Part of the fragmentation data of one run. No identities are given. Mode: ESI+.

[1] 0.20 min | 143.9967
84.960 = 999
97.008 = 116
102.970 = 167
120.024 = 294
120.980 = 49
122.019 = 441

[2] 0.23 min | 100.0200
58.954 = 64
58.998 = 842
59.999 = 45
77.009 = 616
78.009 = 36
82.014 = 999
83.014 = 44
95.019 = 118

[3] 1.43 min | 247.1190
120.081 = 132
156.081 = 131
168.080 = 99
185.108 = 79
247.119 = 999

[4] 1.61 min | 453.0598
162.055 = 38
220.029 = 40
238.039 = 173
246.007 = 40
264.018 = 999
282.028 = 997
453.061 = 328

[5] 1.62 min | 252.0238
75.969 = 44
91.920 = 38
108.052 = 41
153.110 = 55
166.014 = 45
207.077 = 260
233.093 = 287
234.095 = 68
252.024 = 999

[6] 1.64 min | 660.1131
238.037 = 57
246.007 = 39
264.018 = 999
265.021 = 37
282.028 = 851
353.280 = 38
453.060 = 879
471.074 = 60
604.073 = 36

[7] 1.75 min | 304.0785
61.916 = 40
86.097 = 70
87.946 = 36
110.863 = 39
121.134 = 43
126.159 = 44
237.980 = 157
252.247 = 42
264.018 = 445
282.029 = 495
304.079 = 999

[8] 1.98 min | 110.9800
55.055 = 95
56.965 = 999
70.942 = 310
71.952 = 182
83.049 = 37
83.061 = 36
87.004 = 111
88.952 = 139

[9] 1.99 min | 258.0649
51.006 = 37
56.965 = 184
84.960 = 999
86.096 = 44
102.970 = 65
140.068 = 382
143.038 = 63
161.048 = 230
171.033 = 103
189.044 = 704
207.054 = 358
217.038 = 260
225.064 = 91
232.962 = 51
235.049 = 513

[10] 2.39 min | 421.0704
204.033 = 39
220.029 = 89
222.044 = 163
230.012 = 78
240.055 = 43
248.023 = 999
249.027 = 38
266.033 = 924
421.071 = 311

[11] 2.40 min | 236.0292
73.965 = 45
86.097 = 68
91.054 = 77
93.070 = 48
101.060 = 62
105.070 = 57
110.071 = 46
133.100 = 63
136.112 = 60
175.112 = 57
214.780 = 48
217.122 = 75
236.030 = 999

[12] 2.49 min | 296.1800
72.081 = 594
84.081 = 952
86.097 = 850
123.045 = 892
138.054 = 631
211.025 = 585
232.929 = 853
278.175 = 999

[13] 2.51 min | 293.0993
84.081 = 99
86.096 = 72
177.814 = 55
193.134 = 116
197.042 = 61
274.117 = 85
293.101 = 999

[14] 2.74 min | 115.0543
56.965 = 404
69.034 = 34
69.070 = 38
70.065 = 999
72.937 = 379
73.938 = 146
74.938 = 201
90.948 = 141
92.948 = 74
115.054 = 769

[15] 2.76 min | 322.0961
84.081 = 47
86.097 = 87
137.047 = 95
192.066 = 42
221.049 = 116
237.080 = 31
239.059 = 686
257.070 = 180
281.068 = 221
299.080 = 999
317.091 = 37

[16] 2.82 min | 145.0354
84.960 = 194
97.008 = 75
104.008 = 31
117.070 = 40
121.966 = 44
122.019 = 999

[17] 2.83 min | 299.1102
67.882 = 40
70.066 = 67
72.081 = 72
84.081 = 107
86.096 = 55
97.112 = 49
107.049 = 47
123.044 = 101
130.087 = 49
149.060 = 59
154.950 = 51
247.044 = 49
299.110 = 999

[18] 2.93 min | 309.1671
69.070 = 16
70.065 = 13
81.070 = 13
84.081 = 16
86.096 = 12
93.070 = 10
99.080 = 10
101.060 = 18
107.049 = 9
119.085 = 11
136.062 = 11
136.076 = 12
177.054 = 22
195.803 = 11
222.148 = 11
237.801 = 9
250.179 = 10
287.044 = 13
290.980 = 10
291.158 = 21
309.166 = 999

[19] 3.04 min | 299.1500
81.070 = 68
84.081 = 78
86.097 = 98
105.070 = 89
107.085 = 57
123.044 = 200
125.096 = 77
133.101 = 56
149.060 = 56
175.076 = 56
212.816 = 59
253.194 = 99
299.147 = 999

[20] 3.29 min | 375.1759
54.055 = 37
54.936 = 38
70.065 = 66
84.081 = 103
86.096 = 48
88.898 = 49
91.915 = 44
100.989 = 45
118.101 = 45
120.081 = 50
165.071 = 41
170.059 = 105
178.813 = 48
357.167 = 57
375.176 = 999

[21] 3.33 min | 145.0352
84.960 = 156
97.008 = 76
104.008 = 35
117.070 = 38
121.966 = 59
122.019 = 999

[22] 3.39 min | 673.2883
163.060 = 177
204.063 = 194
205.071 = 226
227.055 = 34
317.126 = 49
319.106 = 66
329.147 = 165
343.164 = 252
344.173 = 999
345.179 = 47
361.116 = 532
362.123 = 32
393.143 = 106
442.173 = 36
501.187 = 260
502.195 = 51
548.206 = 36
641.258 = 248
673.287 = 209

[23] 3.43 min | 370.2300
77.004 = 31
84.081 = 56
242.028 = 32
310.136 = 36
370.229 = 999

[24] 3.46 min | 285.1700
66.031 = 422
67.054 = 543
84.081 = 999
88.945 = 518
95.086 = 508
121.100 = 480
145.101 = 746
157.100 = 531
159.117 = 739
267.174 = 720

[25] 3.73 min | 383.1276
273.161 = 61
301.154 = 999
301.186 = 51
302.158 = 33

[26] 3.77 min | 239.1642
55.055 = 58
67.055 = 85
69.070 = 63
71.086 = 88
79.054 = 72
81.070 = 81
84.081 = 132
93.070 = 75
95.086 = 122
97.065 = 429
99.080 = 70
105.070 = 101
109.101 = 81
113.060 = 270
113.082 = 56
119.086 = 104
123.081 = 78
125.060 = 304
127.112 = 117
161.133 = 89
193.159 = 999
197.154 = 136
203.143 = 98
221.154 = 667
239.162 = 596

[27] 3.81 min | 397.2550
79.016 = 22
84.081 = 52
93.000 = 21
111.097 = 20
148.943 = 24
186.003 = 22
240.183 = 26
241.190 = 40
267.122 = 28
353.268 = 34
397.257 = 999

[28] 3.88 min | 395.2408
86.097 = 55
132.885 = 34
377.230 = 111
377.278 = 31
395.242 = 999

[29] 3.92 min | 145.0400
84.960 = 141
97.008 = 88
104.009 = 31
117.070 = 32
121.966 = 66
122.019 = 999

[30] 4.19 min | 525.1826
188.802 = 31
409.206 = 69
427.216 = 641
445.225 = 999
445.281 = 56
446.230 = 115
525.183 = 331

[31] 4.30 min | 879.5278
177.054 = 68
213.163 = 79
337.251 = 37
355.263 = 999
356.267 = 101
373.274 = 586
374.278 = 30

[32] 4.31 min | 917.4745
184.155 = 61
200.840 = 66
355.263 = 72
356.268 = 69
411.220 = 140
429.232 = 300
447.242 = 399
473.140 = 68
527.199 = 999

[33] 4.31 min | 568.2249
54.931 = 38
56.892 = 38
100.075 = 42
274.980 = 44
319.774 = 40
393.210 = 329
411.221 = 816
412.225 = 79
429.230 = 469
447.242 = 457
465.253 = 55
491.178 = 54
509.190 = 160
527.200 = 999
528.204 = 82
545.206 = 163
556.436 = 51

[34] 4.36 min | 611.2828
106.059 = 72
180.102 = 999
199.928 = 56
311.134 = 107
356.176 = 100
370.190 = 70
390.265 = 63
428.193 = 93
611.282 = 260

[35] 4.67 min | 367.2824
81.070 = 54
89.996 = 60
95.086 = 68
145.101 = 60
152.158 = 47
167.095 = 48
305.208 = 64
345.174 = 104
363.185 = 63
367.284 = 999

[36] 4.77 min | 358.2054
311.278 = 74
317.178 = 487
335.189 = 999
336.193 = 91
353.199 = 151

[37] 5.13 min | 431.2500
95.086 = 158
107.086 = 146
149.134 = 107
158.985 = 99
159.117 = 101
191.817 = 99
271.205 = 164
289.219 = 114
395.096 = 100
431.249 = 999

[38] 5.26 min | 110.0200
67.055 = 77
72.937 = 30
77.999 = 163
81.070 = 30
87.004 = 999
88.004 = 34
90.948 = 31
96.009 = 98

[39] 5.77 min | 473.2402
80.948 = 999
413.237 = 51
431.247 = 63
432.250 = 34
437.263 = 183
449.257 = 105
450.263 = 34
473.241 = 74

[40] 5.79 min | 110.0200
67.055 = 66
72.937 = 32
77.999 = 159
87.004 = 999
88.004 = 43
96.009 = 88

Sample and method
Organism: Mus musculus
MS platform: Q Exactive
This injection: time: pre sleep deprivation; latitude and longitude as deposited: 42.06 N, 87.67 W; sleep: sleep deprivation; material: stool; strain: C57BL/6N; treatment: BBS (control); extract: methanol-water (1:1); method: C18 reverse phase, positive mode, Q Exactive
Dataset: ONR Primary - Stool
Keywords: sleep, GNPS, ONR, Stool, Metabolomics
Accession: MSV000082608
